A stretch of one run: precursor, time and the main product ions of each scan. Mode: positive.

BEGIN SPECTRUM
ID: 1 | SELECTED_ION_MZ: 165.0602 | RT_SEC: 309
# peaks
(54.0762 4)|(56.0513 8)|(58.0554 4)|(77.0447 8)|(83.0002 100)|(91.0598 8)|(95.0535 8)|(101.0111 19)
(111.0055 97)|(124.0264 8)
END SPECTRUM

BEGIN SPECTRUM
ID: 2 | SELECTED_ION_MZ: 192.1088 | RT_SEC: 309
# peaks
(77.0410 8)|(79.0398 8)|(80.0500 8)|(96.0632 8)|(106.0673 8)|(110.0658 8)|(132.0917 16)|(146.1030 86)
(147.1053 100)|(192.1067 79)
END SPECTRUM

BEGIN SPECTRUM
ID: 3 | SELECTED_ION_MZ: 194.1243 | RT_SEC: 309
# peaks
(40.9623 17)|(47.0261 17)|(58.0683 17)|(64.9318 17)|(107.0523 51)|(112.0310 34)|(115.9970 17)|(132.0481 17)
(135.0461 100)|(194.1242 34)
END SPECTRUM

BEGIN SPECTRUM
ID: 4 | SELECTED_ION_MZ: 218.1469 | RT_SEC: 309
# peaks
(43.0194 7)|(45.0372 5)|(57.0341 5)|(58.0683 5)|(60.0827 5)|(85.0303 100)|(87.0456 17)|(113.0612 54)
(115.0409 7)|(159.0662 47)
END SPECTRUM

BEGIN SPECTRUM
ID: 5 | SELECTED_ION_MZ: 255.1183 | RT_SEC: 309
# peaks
(40.9119 14)|(63.9132 14)|(70.0690 14)|(72.0462 14)|(85.0316 27)|(87.0364 14)|(95.0603 14)|(110.0761 100)
(156.0760 27)|(224.1749 27)
END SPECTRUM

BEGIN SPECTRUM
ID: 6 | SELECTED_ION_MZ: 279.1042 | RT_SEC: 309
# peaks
(57.0713 11)|(121.0411 4)|(149.0274 100)|(158.0681 5)|(176.8789 5)|(178.8788 11)|(201.0539 19)|(279.1045 32)
END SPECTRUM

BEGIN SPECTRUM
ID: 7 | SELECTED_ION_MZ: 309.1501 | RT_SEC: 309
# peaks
(122.0777 73)|(149.0257 6)|(170.0694 100)|(188.0842 67)|(279.1069 4)
END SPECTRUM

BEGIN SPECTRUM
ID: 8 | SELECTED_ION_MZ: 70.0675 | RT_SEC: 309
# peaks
(40.5138 10)|(41.0406 10)|(42.0360 20)|(42.2531 10)|(43.0553 20)|(44.1569 10)|(46.0835 10)|(57.3508 10)
(65.9836 10)|(70.0667 100)
END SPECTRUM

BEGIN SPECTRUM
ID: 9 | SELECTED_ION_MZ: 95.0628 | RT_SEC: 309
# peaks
(41.0388 50)|(42.0351 100)|(45.0617 43)|(50.9591 43)|(52.0078 50)|(54.0370 100)|(55.0448 43)|(67.0415 50)
(68.0521 50)|(95.0603 100)
END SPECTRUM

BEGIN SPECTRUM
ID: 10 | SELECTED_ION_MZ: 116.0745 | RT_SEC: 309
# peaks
(70.0667 100)
END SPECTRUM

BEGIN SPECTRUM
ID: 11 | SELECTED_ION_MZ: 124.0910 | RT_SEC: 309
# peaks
(42.0351 100)|(68.0498 9)|(70.0678 66)|(82.0541 7)|(95.0603 13)|(109.0684 3)
END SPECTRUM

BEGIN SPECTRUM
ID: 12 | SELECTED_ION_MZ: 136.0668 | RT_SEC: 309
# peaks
(41.0370 3)|(54.9739 3)|(65.0417 9)|(91.0584 19)|(92.0252 22)|(94.0450 6)|(107.0538 9)|(109.0185 9)
(119.0394 100)|(136.0655 15)
END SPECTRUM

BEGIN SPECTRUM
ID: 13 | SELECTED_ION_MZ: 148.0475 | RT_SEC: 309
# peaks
(44.9778 5)|(46.9962 18)|(59.0750 4)|(74.0061 100)|(88.0225 18)|(102.0008 11)
END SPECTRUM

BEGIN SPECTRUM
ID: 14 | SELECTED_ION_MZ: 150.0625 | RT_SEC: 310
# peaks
(44.9797 5)|(45.9862 5)|(48.9910 5)|(56.0513 93)|(58.9940 7)|(61.0112 100)|(74.0243 11)|(76.0034 9)
(84.0457 7)|(87.0285 14)
END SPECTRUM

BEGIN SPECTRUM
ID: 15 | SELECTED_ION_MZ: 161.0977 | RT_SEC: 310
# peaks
(42.0351 100)|(56.0513 82)|(57.0341 28)|(58.0651 11)|(71.0619 24)|(72.0462 10)|(74.0618 90)|(76.0401 13)
(98.0625 23)|(100.0417 10)
END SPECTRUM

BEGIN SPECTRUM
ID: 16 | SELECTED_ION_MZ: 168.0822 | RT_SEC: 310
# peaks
(56.0503 6)|(68.0498 28)|(82.0541 7)|(83.0629 6)|(95.0631 100)|(97.0769 15)|(107.0625 15)|(109.0655 21)
(124.0905 10)
END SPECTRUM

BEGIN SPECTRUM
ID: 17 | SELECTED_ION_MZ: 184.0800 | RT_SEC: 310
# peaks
(45.0334 16)|(60.0849 24)|(71.0749 32)|(83.0002 56)|(86.0963 100)|(95.0631 74)|(98.9846 46)|(109.0640 24)
(125.0018 91)|(166.0703 24)
END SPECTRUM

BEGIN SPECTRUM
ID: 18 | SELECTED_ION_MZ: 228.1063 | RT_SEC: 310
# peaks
(45.0344 5)|(73.0301 14)|(83.0629 14)|(85.0886 5)|(86.1002 5)|(93.0446 5)|(95.0631 14)|(110.0746 100)
(111.0588 26)|(156.0848 14)
END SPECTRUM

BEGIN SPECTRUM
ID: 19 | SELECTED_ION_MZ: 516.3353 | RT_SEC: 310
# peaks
(86.0976 2)|(176.8808 2)|(225.1291 2)|(253.1794 3)|(257.1687 3)|(370.2626 3)|(399.2549 3)|(417.2570 15)
(498.3226 2)|(516.3301 100)
END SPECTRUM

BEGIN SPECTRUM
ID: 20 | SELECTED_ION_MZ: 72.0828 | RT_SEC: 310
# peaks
(42.0351 53)|(43.0083 13)|(44.0533 13)|(45.4238 13)|(48.0279 11)|(55.0562 27)|(56.0524 67)|(57.0586 100)
(60.4690 13)|(72.0832 27)
END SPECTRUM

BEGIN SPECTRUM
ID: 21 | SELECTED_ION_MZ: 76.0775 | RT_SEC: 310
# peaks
(42.0351 8)|(58.0672 100)
END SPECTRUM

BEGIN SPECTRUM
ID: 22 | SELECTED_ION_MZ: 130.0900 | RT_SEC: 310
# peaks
(41.0406 4)|(43.0295 4)|(58.0683 7)|(70.0655 100)
END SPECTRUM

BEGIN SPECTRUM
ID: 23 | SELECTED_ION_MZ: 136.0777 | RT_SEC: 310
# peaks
(65.0406 8)|(67.0311 8)|(77.0176 5)|(91.0558 10)|(92.0253 13)|(94.0477 5)|(107.0538 5)|(109.0156 5)
(119.0379 100)|(120.0844 5)
END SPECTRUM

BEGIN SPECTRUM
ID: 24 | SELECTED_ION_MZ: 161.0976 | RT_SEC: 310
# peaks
(42.0342 76)|(56.0503 93)|(57.0341 30)|(70.0667 9)|(71.0619 20)|(72.0450 10)|(74.0618 100)|(76.0389 13)
(98.0612 16)|(99.0574 24)
END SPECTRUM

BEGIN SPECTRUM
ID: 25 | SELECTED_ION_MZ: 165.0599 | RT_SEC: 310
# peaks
(53.0385 7)|(56.0514 7)|(76.0414 7)|(77.0398 7)|(82.9976 100)|(91.0545 7)|(95.0535 10)|(101.0111 17)
(103.0582 7)|(111.0041 46)
END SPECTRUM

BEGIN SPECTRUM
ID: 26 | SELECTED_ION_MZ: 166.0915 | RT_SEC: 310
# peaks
(77.0385 11)|(79.0548 9)|(82.9989 9)|(83.9993 17)|(93.0731 11)|(94.0695 25)|(103.0596 50)|(120.0813 100)
(121.0921 14)|(166.0920 38)
END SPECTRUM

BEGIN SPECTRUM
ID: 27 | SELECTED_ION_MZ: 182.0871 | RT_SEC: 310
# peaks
(77.0410 4)|(91.0571 100)|(95.0508 45)|(98.9748 7)|(99.9799 4)|(119.0517 53)|(123.0486 24)|(136.0803 30)
(147.0491 3)
END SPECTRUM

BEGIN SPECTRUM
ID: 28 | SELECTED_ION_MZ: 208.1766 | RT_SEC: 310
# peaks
(52.9700 5)|(56.0514 5)|(84.9992 10)|(91.0558 10)|(95.0508 10)|(136.0852 10)|(178.1297 10)|(192.1477 16)
(193.1484 46)|(208.1762 100)
END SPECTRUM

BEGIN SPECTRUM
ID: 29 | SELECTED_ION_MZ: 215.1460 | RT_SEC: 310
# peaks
(58.0683 4)|(70.0679 6)|(71.0690 4)|(72.0820 100)|(98.9818 4)|(100.0768 4)|(112.0816 4)|(208.1843 4)
(215.1440 11)
END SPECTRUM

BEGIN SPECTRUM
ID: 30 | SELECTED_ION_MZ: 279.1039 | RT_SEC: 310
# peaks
(57.0713 14)|(98.9776 3)|(149.0274 100)|(158.0681 3)|(201.0540 11)
END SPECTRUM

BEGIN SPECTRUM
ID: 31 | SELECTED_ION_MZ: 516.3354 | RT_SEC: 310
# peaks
(86.0976 3)|(149.0274 2)|(225.1355 1)|(228.1801 1)|(253.1728 3)|(257.1665 5)|(399.2495 3)|(417.2600 20)
(498.3228 3)|(516.3399 100)
END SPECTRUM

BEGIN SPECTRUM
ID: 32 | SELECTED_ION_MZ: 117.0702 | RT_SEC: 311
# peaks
(42.0360 100)|(70.0679 27)|(71.0691 69)|(72.0701 11)
END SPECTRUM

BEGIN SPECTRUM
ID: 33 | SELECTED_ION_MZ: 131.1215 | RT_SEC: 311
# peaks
(43.0194 14)|(55.0552 7)|(71.0702 19)|(72.0833 100)|(114.0933 4)
END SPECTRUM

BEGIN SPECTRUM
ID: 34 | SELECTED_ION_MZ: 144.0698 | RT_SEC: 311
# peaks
(46.0063 50)|(56.0493 50)|(56.9631 50)|(70.0620 50)|(71.0596 100)|(72.0856 100)|(85.0304 100)|(93.9987 50)
(98.0821 50)|(102.9698 50)
END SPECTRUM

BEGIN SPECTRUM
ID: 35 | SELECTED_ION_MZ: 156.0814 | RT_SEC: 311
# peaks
(56.0472 14)|(56.9652 20)|(66.0350 14)|(82.0542 34)|(83.0630 77)|(85.0770 20)|(93.0474 34)|(96.0592 14)
(110.0733 100)|(138.0564 14)
END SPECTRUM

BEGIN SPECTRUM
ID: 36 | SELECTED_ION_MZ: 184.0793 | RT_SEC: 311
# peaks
(44.0505 17)|(45.0354 22)|(60.0861 17)|(71.0762 17)|(83.0003 54)|(86.0990 100)|(98.9889 39)|(101.0140 22)
(111.0086 22)|(125.0003 83)
END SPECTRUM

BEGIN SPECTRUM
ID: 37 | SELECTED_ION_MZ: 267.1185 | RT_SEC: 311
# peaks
(71.0122 7)|(82.0377 7)|(84.0457 28)|(110.0733 100)|(111.0056 14)|(125.0019 14)|(156.0797 14)|(176.0912 14)
(221.1114 21)|(249.1040 14)
END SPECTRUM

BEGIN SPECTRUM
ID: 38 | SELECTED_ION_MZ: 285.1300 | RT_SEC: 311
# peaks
(40.9632 12)|(70.0644 12)|(91.9633 12)|(95.0591 12)|(102.0620 12)|(110.0747 100)|(111.0530 12)|(112.0579 12)
(156.0832 35)|(268.0914 24)
END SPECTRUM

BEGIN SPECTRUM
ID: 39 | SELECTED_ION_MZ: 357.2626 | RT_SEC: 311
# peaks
(40.9614 8)|(53.0079 8)|(84.0831 100)|(116.0728 8)|(117.0773 8)|(131.8303 8)|(134.0095 8)|(136.0460 8)
(183.1503 23)|(211.1453 16)
END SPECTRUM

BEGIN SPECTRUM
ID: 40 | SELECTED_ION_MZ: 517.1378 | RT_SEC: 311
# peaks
(86.1042 19)|(151.0589 19)|(155.0315 19)|(176.8791 19)|(183.1579 19)|(189.0242 19)|(253.1774 29)|(339.0662 29)
(400.2613 29)|(418.2657 100)
END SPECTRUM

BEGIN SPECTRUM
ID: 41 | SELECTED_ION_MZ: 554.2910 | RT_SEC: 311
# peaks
(44.0235 5)|(52.9424 5)|(176.8922 5)|(178.8772 5)|(185.0515 5)|(194.2184 5)|(395.1856 10)|(437.2095 38)
(517.3435 36)|(554.2902 100)
END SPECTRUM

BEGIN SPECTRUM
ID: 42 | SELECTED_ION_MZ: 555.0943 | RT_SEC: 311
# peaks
(73.9119 8)|(98.9623 8)|(108.0494 8)|(120.0660 8)|(175.9793 8)|(330.0080 16)|(437.2007 25)|(438.2239 16)
(537.2640 16)|(555.0880 100)
END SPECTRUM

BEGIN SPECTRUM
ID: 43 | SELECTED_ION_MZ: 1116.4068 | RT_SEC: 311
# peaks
(56.8973 4)|(195.9693 4)|(301.2110 4)|(316.9334 4)|(360.7331 4)|(481.1283 4)|(513.9734 4)|(524.3805 4)
(555.1111 4)|(1116.3936 100)
END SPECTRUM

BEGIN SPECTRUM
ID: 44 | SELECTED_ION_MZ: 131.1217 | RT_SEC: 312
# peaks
(43.0203 7)|(55.0573 3)|(60.0490 8)|(72.0844 100)|(114.0948 4)
END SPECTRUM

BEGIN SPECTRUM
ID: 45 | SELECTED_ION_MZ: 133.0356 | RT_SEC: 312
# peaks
(42.0406 25)|(44.9807 50)|(58.0319 25)|(60.0523 25)|(61.0156 50)|(72.0856 100)|(87.1007 50)|(92.0105 25)
(114.0978 25)|(122.8881 25)
END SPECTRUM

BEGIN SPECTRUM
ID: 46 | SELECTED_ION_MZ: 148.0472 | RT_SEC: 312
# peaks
(44.9816 6)|(46.9953 35)|(58.0662 10)|(60.0806 4)|(64.9285 4)|(67.0553 6)|(74.0086 100)|(88.0226 18)
(102.0023 11)|(120.0152 8)
END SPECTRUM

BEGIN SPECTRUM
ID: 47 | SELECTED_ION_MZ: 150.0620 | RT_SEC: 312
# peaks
(44.9779 4)|(56.0514 79)|(58.9973 5)|(61.0123 100)|(74.0256 7)|(76.0022 4)|(84.0457 4)|(87.0260 8)
(102.0577 5)
END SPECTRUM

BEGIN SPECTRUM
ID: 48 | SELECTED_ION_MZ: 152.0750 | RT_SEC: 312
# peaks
(56.0535 100)|(59.0491 50)|(61.0112 75)|(63.0109 50)|(77.0411 50)|(80.0489 50)|(106.0674 50)|(107.0772 100)
(122.0700 50)|(134.0665 100)
END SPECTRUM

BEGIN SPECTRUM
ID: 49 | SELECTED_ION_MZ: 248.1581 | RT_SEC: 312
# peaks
(43.0203 7)|(45.0344 4)|(57.0374 4)|(60.0839 11)|(70.0667 31)|(85.0317 100)|(87.0470 93)|(103.0440 18)
(144.1089 11)|(230.1908 7)
END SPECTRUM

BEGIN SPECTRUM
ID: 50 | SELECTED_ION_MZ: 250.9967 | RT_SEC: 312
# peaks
(40.9596 6)|(59.0578 6)|(72.0844 6)|(85.0291 6)|(87.0444 13)|(176.8791 39)|(188.1307 13)|(196.9700 32)
(216.1182 25)|(223.9900 100)
END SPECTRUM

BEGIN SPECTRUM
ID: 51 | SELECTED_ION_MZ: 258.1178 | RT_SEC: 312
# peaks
(42.0515 4)|(43.0084 4)|(84.0483 100)|(86.1016 8)|(98.9749 28)|(104.1110 8)|(129.0695 12)|(130.0517 17)
(188.1229 8)|(223.9879 8)
END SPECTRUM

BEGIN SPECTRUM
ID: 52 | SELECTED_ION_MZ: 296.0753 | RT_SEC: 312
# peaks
(46.0683 100)|(68.0499 50)|(93.0650 50)|(98.9735 50)|(104.1110 50)|(129.1062 50)|(149.0258 100)|(178.8772 50)
(223.9858 50)|(286.8566 100)
END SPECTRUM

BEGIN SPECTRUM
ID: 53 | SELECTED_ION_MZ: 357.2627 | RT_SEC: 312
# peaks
(51.9896 8)|(84.0818 100)|(129.1046 8)|(130.0837 8)|(156.0867 8)|(171.0588 8)|(176.8810 8)|(183.1579 17)
(195.2028 8)|(308.0027 17)
END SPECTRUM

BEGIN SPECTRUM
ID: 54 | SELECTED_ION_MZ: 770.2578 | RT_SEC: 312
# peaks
(84.0844 4)|(103.8888 4)|(176.8810 7)|(191.9901 4)|(212.2188 4)|(297.1370 4)|(357.2635 4)|(430.7190 7)
(512.7316 7)|(770.2502 100)
END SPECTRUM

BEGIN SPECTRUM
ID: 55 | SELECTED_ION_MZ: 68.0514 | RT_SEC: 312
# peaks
(42.0360 100)|(43.9116 100)|(47.9471 100)|(51.9835 100)|(53.0416 100)|(55.4145 100)|(56.5459 100)|(56.7405 100)
(56.8560 100)|(57.1201 100)
END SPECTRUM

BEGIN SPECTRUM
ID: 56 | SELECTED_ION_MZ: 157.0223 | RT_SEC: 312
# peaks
(40.9650 14)|(54.9864 21)|(56.9641 7)|(70.0643 54)|(71.9627 7)|(72.0808 14)|(82.0542 65)|(83.0604 35)
(98.9790 21)|(111.0544 100)
END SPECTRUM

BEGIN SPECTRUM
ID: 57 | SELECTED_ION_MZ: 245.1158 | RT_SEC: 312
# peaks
(58.0662 26)|(70.0667 26)|(82.0529 26)|(102.9726 17)|(113.1151 34)|(114.0422 17)|(116.0758 17)|(125.0238 34)
(142.0378 34)|(184.0967 100)
END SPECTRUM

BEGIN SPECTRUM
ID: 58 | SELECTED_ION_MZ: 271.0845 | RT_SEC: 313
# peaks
(44.9072 33)|(63.8975 33)|(70.0679 67)|(110.0629 33)|(119.9012 33)|(124.0875 67)|(134.0680 67)|(150.0621 67)
(152.0779 100)|(176.1004 67)
END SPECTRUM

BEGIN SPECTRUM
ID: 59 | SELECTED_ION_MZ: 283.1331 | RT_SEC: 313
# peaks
(40.9542 25)|(70.0643 25)|(81.0452 75)|(122.0777 75)|(123.0798 50)|(139.1019 50)|(144.0548 100)|(152.0796 50)
(195.9928 50)|(208.0383 50)
END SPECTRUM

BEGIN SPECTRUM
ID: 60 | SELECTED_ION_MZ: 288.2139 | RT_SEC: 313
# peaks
(70.0655 67)|(86.0950 100)|(89.0951 33)|(92.9457 33)|(115.0424 33)|(116.0727 67)|(128.0591 33)|(130.1045 33)
(175.1245 100)|(288.2148 67)
END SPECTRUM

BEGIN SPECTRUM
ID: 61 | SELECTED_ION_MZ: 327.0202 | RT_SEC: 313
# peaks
(42.9779 8)|(44.0057 8)|(76.9941 8)|(80.9719 8)|(96.9261 8)|(98.9860 100)|(137.0295 8)|(148.9503 8)
(153.0743 8)|(180.8750 16)
END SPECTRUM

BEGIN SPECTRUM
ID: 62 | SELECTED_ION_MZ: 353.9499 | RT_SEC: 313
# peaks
(44.0505 22)|(59.0329 11)|(62.9284 22)|(69.9632 11)|(219.8175 22)|(285.9027 64)|(312.9179 33)|(313.9255 33)
(340.9240 100)|(341.9185 33)
END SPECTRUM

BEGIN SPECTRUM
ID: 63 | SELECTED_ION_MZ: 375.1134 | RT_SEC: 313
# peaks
(103.0853 20)|(160.9007 40)|(176.8771 100)|(195.8807 20)|(212.1756 20)|(220.2511 20)|(229.1237 20)|(231.7648 20)
(236.1846 20)|(237.8332 20)
END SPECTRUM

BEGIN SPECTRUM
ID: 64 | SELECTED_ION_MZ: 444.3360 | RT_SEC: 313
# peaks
(45.9110 100)|(49.0363 50)|(58.9056 50)|(70.0667 100)|(72.0928 50)|(78.8700 50)|(102.0704 50)|(147.1241 100)
(199.1515 100)|(246.2000 100)
END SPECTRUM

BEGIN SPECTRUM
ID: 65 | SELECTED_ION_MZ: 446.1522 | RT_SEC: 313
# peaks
(41.9440 50)|(57.0692 50)|(73.0878 50)|(80.9074 50)|(116.0743 100)|(169.9357 50)|(175.0650 50)|(176.8752 50)
(208.9596 100)|(438.4620 100)
END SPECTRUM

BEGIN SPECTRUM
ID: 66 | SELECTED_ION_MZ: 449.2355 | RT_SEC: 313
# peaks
(66.0978 9)|(70.0643 9)|(74.0594 9)|(144.0835 9)|(146.0708 9)|(158.0947 9)|(174.0623 9)|(175.1283 13)
(259.1468 35)|(449.2361 100)
END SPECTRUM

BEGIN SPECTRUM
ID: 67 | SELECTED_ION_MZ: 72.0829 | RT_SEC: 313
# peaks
(42.0360 77)|(43.0194 13)|(44.0514 31)|(46.0492 13)|(53.0160 16)|(55.0594 16)|(56.0514 100)|(57.0596 77)
(70.4590 16)|(72.0856 31)
END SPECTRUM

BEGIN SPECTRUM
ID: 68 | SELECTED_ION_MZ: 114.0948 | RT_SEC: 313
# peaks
(41.0406 42)|(43.0185 84)|(44.0505 28)|(55.0542 100)|(60.0436 42)|(68.0510 42)|(70.0679 28)|(72.0820 69)
(98.9776 28)|(114.0917 28)
END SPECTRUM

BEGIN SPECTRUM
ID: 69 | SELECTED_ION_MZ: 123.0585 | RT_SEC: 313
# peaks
(41.0262 21)|(42.0351 97)|(53.0395 8)|(55.0573 11)|(57.0575 8)|(58.0651 8)|(72.0844 11)|(78.0347 42)
(80.0488 100)|(123.0579 17)
END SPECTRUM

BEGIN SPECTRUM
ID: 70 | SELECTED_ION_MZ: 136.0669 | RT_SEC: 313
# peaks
(65.0145 8)|(67.0334 6)|(80.0513 4)|(91.0585 22)|(92.0253 34)|(94.0409 8)|(107.0538 6)|(109.0112 8)
(119.0379 100)|(136.0639 49)
END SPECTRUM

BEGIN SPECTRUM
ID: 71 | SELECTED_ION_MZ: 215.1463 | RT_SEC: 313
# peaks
(58.0683 5)|(70.0643 8)|(72.0796 100)|(98.9762 8)|(128.0814 5)|(154.9422 5)|(156.0743 5)|(215.1481 11)
END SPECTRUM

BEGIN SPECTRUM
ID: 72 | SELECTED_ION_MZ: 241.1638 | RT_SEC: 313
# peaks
(58.0662 9)|(84.0831 17)|(98.9776 100)|(128.1084 6)|(144.1054 4)|(196.1030 10)|(241.1652 90)
END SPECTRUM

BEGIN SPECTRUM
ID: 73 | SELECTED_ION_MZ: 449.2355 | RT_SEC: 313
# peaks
(70.0667 5)|(74.0630 5)|(98.9776 14)|(100.0515 8)|(115.0922 5)|(175.1245 14)|(241.1630 14)|(259.1468 24)
(407.2020 8)|(449.2302 100)
END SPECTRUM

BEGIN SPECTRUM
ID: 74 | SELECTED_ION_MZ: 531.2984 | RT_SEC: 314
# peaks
(86.1002 24)|(116.0742 24)|(203.1097 32)|(228.1440 24)|(329.1888 24)|(363.1901 24)|(370.2330 24)|(398.2140 100)
(416.2415 40)|(449.2302 40)
END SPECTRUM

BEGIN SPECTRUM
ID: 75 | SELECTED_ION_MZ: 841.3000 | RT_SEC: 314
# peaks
(72.9725 1)|(158.1565 1)|(171.0771 1)|(176.8846 1)|(178.8808 1)|(179.0688 1)|(182.8232 1)|(203.1177 1)
(398.2224 2)|(841.3104 100)
END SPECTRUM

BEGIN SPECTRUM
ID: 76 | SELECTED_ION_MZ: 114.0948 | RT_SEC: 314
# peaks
(41.0415 60)|(42.0378 20)|(43.0194 100)|(44.0542 20)|(44.9816 17)|(55.0563 80)|(60.0501 20)|(68.0498 60)
(70.0326 20)|(72.0856 80)
END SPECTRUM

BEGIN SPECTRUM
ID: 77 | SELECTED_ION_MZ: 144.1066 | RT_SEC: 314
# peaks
(43.0185 3)|(45.0589 3)|(57.0352 15)|(58.0662 62)|(59.0750 8)|(60.0828 24)|(85.0290 100)
END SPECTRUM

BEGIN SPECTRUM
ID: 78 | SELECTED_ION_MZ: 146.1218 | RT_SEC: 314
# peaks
(44.0496 13)|(56.0493 8)|(58.0662 21)|(59.0729 8)|(60.0828 13)|(62.9295 17)|(72.0808 17)|(82.0669 8)
(85.0316 8)|(100.0783 100)
END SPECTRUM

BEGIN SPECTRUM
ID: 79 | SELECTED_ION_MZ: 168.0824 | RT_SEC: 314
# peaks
(56.0503 4)|(68.0521 15)|(80.0551 4)|(82.0554 6)|(83.0617 16)|(95.0631 100)|(97.0756 13)|(107.0640 12)
(109.0655 20)|(124.0890 9)
END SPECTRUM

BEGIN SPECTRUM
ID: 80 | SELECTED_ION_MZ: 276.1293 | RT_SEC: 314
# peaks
(60.0457 39)|(84.0444 69)|(95.0631 31)|(101.0733 16)|(102.0633 16)|(107.0640 16)|(112.0444 16)|(130.0500 100)
(136.0410 16)|(147.0729 16)
END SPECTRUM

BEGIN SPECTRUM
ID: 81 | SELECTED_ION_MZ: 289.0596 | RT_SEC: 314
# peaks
(86.0989 19)|(112.0236 29)|(116.0152 19)|(140.0217 29)|(158.0381 29)|(186.0276 100)|(197.0468 19)|(214.0200 19)
(215.0513 19)|(243.0501 29)
END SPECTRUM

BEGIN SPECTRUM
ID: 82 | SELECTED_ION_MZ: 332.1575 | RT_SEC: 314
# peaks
(54.9062 15)|(60.0468 23)|(70.0632 15)|(80.0526 15)|(83.0642 8)|(116.0712 100)|(123.0579 23)|(136.0721 15)
(203.1117 23)|(254.1308 15)
END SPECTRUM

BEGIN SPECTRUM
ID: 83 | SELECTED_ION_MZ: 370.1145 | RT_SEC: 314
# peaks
(115.8805 33)|(116.0758 67)|(122.0715 33)|(123.9122 33)|(137.0493 33)|(189.0202 33)|(201.1297 33)|(203.1117 33)
(233.8341 67)|(249.1393 100)
END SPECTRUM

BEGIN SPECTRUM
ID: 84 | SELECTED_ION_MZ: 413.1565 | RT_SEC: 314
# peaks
(70.0691 17)|(74.0606 17)|(110.0702 6)|(120.0736 11)|(133.0254 6)|(136.0655 100)|(162.0454 71)|(176.8808 11)
(213.1348 23)|(281.1180 67)
END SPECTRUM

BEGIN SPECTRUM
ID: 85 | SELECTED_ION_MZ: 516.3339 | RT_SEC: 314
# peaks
(88.9877 9)|(131.1244 9)|(176.8790 26)|(178.8846 9)|(184.0776 9)|(253.1705 9)|(281.1133 9)|(318.8300 9)
(417.2600 34)|(516.3271 100)
END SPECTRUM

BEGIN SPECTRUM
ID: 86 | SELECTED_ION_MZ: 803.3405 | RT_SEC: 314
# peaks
(193.7935 5)|(204.0201 5)|(238.7596 5)|(319.9024 5)|(338.8486 5)|(339.2083 5)|(378.7973 5)|(387.0115 5)
(516.3048 10)|(803.3334 100)
END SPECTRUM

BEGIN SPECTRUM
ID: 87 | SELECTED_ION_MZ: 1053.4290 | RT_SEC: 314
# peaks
(40.0233 3)|(125.8376 3)|(176.8509 3)|(293.8368 6)|(335.3678 3)|(398.2420 3)|(505.5740 3)|(803.3613 13)
(861.3122 6)|(1053.4263 100)
END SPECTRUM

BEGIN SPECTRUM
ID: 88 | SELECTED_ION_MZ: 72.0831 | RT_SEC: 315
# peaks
(41.0262 14)|(42.0360 100)|(43.6977 14)|(53.0047 14)|(55.0562 43)|(56.0545 43)|(57.0596 72)|(60.3565 14)
(62.8258 14)|(72.0820 58)
END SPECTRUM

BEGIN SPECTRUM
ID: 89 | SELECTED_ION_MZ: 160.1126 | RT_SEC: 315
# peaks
(57.0479 8)|(58.9962 8)|(68.0509 17)|(69.0353 8)|(72.0820 21)|(74.0714 13)|(86.0128 17)|(87.0469 13)
(100.0768 100)|(114.0406 21)
END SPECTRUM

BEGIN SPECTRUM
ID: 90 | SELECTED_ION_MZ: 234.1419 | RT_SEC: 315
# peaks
(45.0344 40)|(60.0816 40)|(82.0681 40)|(83.0552 40)|(85.0303 80)|(101.0619 40)|(111.0455 60)|(123.0579 40)
(155.0751 100)|(173.0902 80)
END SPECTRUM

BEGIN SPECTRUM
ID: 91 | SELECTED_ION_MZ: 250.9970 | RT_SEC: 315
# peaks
(59.0512 4)|(73.0349 4)|(94.9316 4)|(132.0901 4)|(154.0879 4)|(176.8845 8)|(188.1304 8)|(196.9718 37)
(216.1221 8)|(223.9834 100)
END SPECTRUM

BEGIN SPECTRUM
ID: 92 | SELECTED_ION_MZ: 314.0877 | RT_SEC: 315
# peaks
(41.0010 100)|(59.0480 100)|(179.1327 100)|(198.9689 86)|(200.9443 86)|(203.7832 86)|(204.0019 86)|(207.2646 86)
(308.6884 100)|(309.6967 100)
END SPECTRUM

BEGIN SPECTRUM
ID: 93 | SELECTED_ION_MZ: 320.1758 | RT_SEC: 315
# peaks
(56.0482 33)|(84.0817 100)|(97.0797 33)|(98.0625 67)|(100.0768 33)|(104.0607 100)|(109.0728 33)|(129.1093 100)
(130.0900 100)|(147.1172 100)
END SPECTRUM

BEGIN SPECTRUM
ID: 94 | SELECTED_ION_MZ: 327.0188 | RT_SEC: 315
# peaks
(57.0235 11)|(80.9731 11)|(94.0559 11)|(94.9302 11)|(98.9888 100)|(156.9657 11)|(176.8808 11)|(212.0916 23)
(215.0305 23)|(217.7740 11)
END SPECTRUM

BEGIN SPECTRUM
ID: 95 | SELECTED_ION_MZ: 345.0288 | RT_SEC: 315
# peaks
(55.0573 50)|(70.0655 100)|(74.0666 50)|(98.9874 100)|(153.0707 50)|(156.0075 50)|(158.1582 50)|(159.0857 100)
(174.9943 50)|(176.8677 50)
END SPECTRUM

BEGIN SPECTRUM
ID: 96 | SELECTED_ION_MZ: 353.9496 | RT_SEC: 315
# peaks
(58.0693 12)|(62.9317 36)|(86.0650 12)|(87.0495 24)|(104.0721 24)|(285.9145 100)|(312.9276 24)|(313.9179 48)
(340.9316 92)|(341.9314 60)
END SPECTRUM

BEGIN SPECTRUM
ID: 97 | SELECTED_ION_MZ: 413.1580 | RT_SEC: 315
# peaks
(69.0750 10)|(70.0655 29)|(83.0616 10)|(110.0761 19)|(116.0787 19)|(120.0705 19)|(136.0638 54)|(162.0471 72)
(213.1347 49)|(281.1108 100)
END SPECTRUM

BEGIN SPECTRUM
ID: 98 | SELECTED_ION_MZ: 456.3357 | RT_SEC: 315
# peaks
(70.0667 15)|(84.0830 15)|(129.1061 22)|(147.1240 15)|(176.8789 22)|(184.0813 15)|(226.1614 30)|(244.1753 100)
(276.8294 22)|(456.3322 43)
END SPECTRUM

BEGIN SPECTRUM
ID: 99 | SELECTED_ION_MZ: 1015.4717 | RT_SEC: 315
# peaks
(40.0357 9)|(103.0738 9)|(145.0821 9)|(149.0342 9)|(162.9967 9)|(176.8509 9)|(226.1635 9)|(244.1709 18)
(249.7296 9)|(1015.4812 100)
END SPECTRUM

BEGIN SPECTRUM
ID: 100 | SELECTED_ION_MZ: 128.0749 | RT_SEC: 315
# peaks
(46.9750 20)|(53.0405 40)|(54.0225 20)|(55.0562 100)|(69.0551 20)|(80.0513 20)|(81.0351 20)|(82.0694 80)
(84.0302 20)|(86.9093 60)
END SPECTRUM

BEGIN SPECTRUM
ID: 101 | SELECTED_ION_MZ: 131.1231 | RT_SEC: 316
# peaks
(43.0194 13)|(55.0552 7)|(60.0457 6)|(72.0832 100)|(114.0932 5)
END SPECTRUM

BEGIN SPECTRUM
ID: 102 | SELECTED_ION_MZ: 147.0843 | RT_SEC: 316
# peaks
(44.0496 42)|(55.0552 10)|(58.9951 6)|(64.9296 69)|(72.0832 100)|(84.0830 21)|(91.0571 13)|(101.0196 10)
(105.9631 6)|(133.9638 10)
END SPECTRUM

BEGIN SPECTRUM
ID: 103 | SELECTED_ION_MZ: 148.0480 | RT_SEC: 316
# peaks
(41.0388 4)|(44.9806 7)|(46.9962 20)|(67.0564 11)|(69.0586 4)|(74.0073 100)|(84.0843 36)|(85.0679 4)
(88.0251 19)|(102.0037 15)
END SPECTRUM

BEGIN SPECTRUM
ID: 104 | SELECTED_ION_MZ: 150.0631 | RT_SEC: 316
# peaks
(56.0503 87)|(61.0112 100)|(74.0255 9)|(76.0046 5)|(85.0160 4)|(87.0312 6)|(102.0548 4)|(104.0564 5)
END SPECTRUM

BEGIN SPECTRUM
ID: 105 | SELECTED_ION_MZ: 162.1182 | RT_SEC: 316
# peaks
(41.0388 33)|(43.0221 67)|(44.0552 33)|(45.0316 33)|(56.0524 100)|(57.0320 33)|(61.0122 67)|(84.0495 100)
(98.0987 67)|(99.0447 67)
END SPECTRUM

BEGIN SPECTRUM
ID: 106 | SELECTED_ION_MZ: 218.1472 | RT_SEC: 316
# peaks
(57.0362 10)|(70.0667 16)|(72.0474 10)|(82.0694 10)|(84.0444 16)|(85.0316 100)|(88.0397 21)|(134.0631 16)
(145.0804 16)|(159.0679 16)
END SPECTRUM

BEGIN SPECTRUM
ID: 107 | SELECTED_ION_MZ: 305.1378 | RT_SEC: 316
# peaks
(110.0746 67)|(112.0890 100)|(124.0780 53)|(150.0603 84)|(199.0938 80)|(214.1062 97)|(226.1043 40)|(232.1179 53)
(243.1333 53)|(270.0922 67)
END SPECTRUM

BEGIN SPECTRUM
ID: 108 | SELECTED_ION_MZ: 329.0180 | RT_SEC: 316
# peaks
(62.9685 6)|(70.0678 11)|(98.9860 100)|(110.0009 6)|(127.0860 6)|(150.0603 11)|(155.0856 11)|(160.9060 6)
(169.1414 11)|(242.1088 11)
END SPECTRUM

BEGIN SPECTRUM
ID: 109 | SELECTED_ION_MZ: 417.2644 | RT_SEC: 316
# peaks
(70.0678 5)|(86.1015 27)|(156.1217 4)|(158.0981 10)|(175.1263 26)|(215.1501 3)|(225.1333 16)|(271.1857 15)
(399.2493 6)|(417.2656 100)
END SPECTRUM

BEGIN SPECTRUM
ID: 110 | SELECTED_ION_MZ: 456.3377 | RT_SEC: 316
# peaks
(86.1002 11)|(147.1206 11)|(175.1245 16)|(185.1717 16)|(225.1354 11)|(226.1677 11)|(244.1753 100)|(271.1904 16)
(417.2713 95)|(456.3382 31)
END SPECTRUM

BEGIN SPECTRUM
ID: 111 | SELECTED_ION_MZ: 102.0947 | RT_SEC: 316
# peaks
(41.0396 9)|(42.0377 17)|(43.0220 9)|(44.9833 9)|(48.0248 7)|(58.0681 100)|(59.0737 26)|(75.0493 9)
(87.0715 17)|(102.0914 17)
END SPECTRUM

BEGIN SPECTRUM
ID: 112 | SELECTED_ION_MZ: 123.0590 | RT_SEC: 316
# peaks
(41.0279 13)|(42.0359 75)|(53.0394 13)|(55.0582 10)|(57.0594 10)|(58.0670 10)|(72.0818 10)|(78.0369 43)
(80.0536 100)|(123.0575 21)
END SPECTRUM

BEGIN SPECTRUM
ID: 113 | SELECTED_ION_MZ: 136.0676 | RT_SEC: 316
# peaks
(65.0143 5)|(67.0344 7)|(77.0407 5)|(80.0536 4)|(91.0568 17)|(92.0290 19)|(94.0433 9)|(107.0506 5)
(109.0504 4)|(119.0375 100)
END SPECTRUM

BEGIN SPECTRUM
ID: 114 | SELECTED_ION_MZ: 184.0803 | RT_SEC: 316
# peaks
(45.0361 20)|(60.0826 16)|(71.0735 48)|(83.0012 58)|(86.0986 100)|(98.9885 61)|(111.0096 20)|(121.0453 46)
(125.0030 93)|(149.0390 75)
END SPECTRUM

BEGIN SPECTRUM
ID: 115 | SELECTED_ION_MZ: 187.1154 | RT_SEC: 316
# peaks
(70.0665 100)
END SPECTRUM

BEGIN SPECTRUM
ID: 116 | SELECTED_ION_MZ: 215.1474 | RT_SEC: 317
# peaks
(59.0727 4)|(60.0804 4)|(68.0507 4)|(70.0653 51)|(72.0818 100)|(112.0827 4)|(128.0809 4)|(156.0720 4)
(169.1354 6)|(215.1474 9)
END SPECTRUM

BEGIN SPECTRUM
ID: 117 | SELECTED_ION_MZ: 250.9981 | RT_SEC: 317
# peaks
(59.0478 6)|(72.0842 9)|(95.1094 3)|(127.9092 3)|(169.1299 3)|(176.8896 6)|(196.9732 24)|(206.1588 3)
(216.1173 6)|(223.9849 100)
END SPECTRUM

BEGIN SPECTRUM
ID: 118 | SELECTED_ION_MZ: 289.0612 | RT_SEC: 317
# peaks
(86.0986 87)|(112.0232 75)|(128.1128 42)|(140.0196 64)|(149.0304 25)|(158.0376 25)|(169.0459 25)|(186.0251 100)
(215.0546 33)|(243.0515 78)
END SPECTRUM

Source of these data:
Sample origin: Homo sapiens
Mass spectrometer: ABI Sciex 6600 TripleTOF
Study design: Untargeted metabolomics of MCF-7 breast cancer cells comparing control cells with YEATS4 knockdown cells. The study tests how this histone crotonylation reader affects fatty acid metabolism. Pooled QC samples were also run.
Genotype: wild type
Strain: MCF-7
Material: breast cancer cells
Sample: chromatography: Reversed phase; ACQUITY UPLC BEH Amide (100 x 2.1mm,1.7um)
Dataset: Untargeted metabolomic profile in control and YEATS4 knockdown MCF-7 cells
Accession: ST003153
